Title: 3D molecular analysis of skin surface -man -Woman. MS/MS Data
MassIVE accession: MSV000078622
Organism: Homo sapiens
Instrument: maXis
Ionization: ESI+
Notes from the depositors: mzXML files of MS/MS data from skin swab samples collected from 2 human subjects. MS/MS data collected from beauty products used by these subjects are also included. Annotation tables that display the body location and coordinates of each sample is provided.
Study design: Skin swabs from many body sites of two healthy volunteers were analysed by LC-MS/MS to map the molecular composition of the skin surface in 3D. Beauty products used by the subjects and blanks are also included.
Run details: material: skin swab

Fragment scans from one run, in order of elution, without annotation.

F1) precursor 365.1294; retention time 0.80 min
s (>50%) | 197.960	325.157

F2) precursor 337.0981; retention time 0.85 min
s (>50%) | 93.897	169.894	196.923	229.893	245.040	251.204	281.147	317.930	321.303	331.222	335.117	335.266

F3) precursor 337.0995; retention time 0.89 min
s (>50%) | 169.192	199.020	224.136	225.102	234.074	241.965	242.985	313.203
m (10-50%) | 87.877	87.984	335.244

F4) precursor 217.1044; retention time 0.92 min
s (>50%) | 170.115	172.980	173.056	180.005	181.201	197.023
m (10-50%) | 215.052

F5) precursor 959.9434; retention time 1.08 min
s (>50%) | 111.118	221.139	385.989	406.940	457.402	465.002	563.396	585.684	601.560	645.544	680.670	742.233	939.406	957.991	958.014
m (10-50%) | 485.660	492.001	552.274	663.985	697.073	713.968	721.193	795.415	856.478	858.028	875.808	940.974	957.611

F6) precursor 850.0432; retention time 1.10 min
s (>50%) | 807.995
m (10-50%) | 241.139	277.214	290.081	327.974	388.190	406.847	469.325	533.088	549.014	603.158	650.880	651.551	675.958	687.521	747.802	758.069	763.020	765.105	794.147	807.473	809.002	809.052	809.516	850.042
w (<10%) | 434.003	580.983	810.337

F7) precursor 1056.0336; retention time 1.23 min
s (>50%) | 943.975	944.984
m (10-50%) | 114.098	115.082	135.050	142.083	523.017	618.951	674.040	693.971	743.812	764.720	767.607	779.892	802.030	813.525	853.330	865.156	867.828	868.408	922.010	923.988	932.435	945.024	977.560	1008.012	1008.463	1026.026

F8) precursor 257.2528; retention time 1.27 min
s (>50%) | 95.083	142.943	162.049	167.176	177.053	195.100	201.923	213.017	217.153	218.931	218.954	228.917	229.948	236.948	237.184	238.935	241.010	247.283	247.974	255.159	255.197	255.236	255.277
m (10-50%) | 97.111	193.876	223.118

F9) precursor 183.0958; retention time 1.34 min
s (>50%) | 141.960	183.098
m (10-50%) | 97.972	105.035	113.960	116.971	121.064	123.043	123.080	125.129	132.947	142.958	157.968	159.964	165.091	165.992	181.083
w (<10%) | 114.884	125.986	126.053	155.076	170.146

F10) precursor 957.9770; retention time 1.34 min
s (>50%) | 294.194	311.947	335.379	342.926	376.816	382.972	412.948	457.491	570.909	677.967	686.942	708.422	825.993	839.012	915.916	923.044	940.957
m (10-50%) | 158.158	789.392

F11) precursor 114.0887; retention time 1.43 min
s (>50%) | 114.091
m (10-50%) | 83.257	85.160	96.523

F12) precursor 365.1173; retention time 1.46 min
s (>50%) | 95.050	168.075	252.714	264.116	337.950	357.218	363.122
m (10-50%) | 251.257	361.198	363.216	363.266
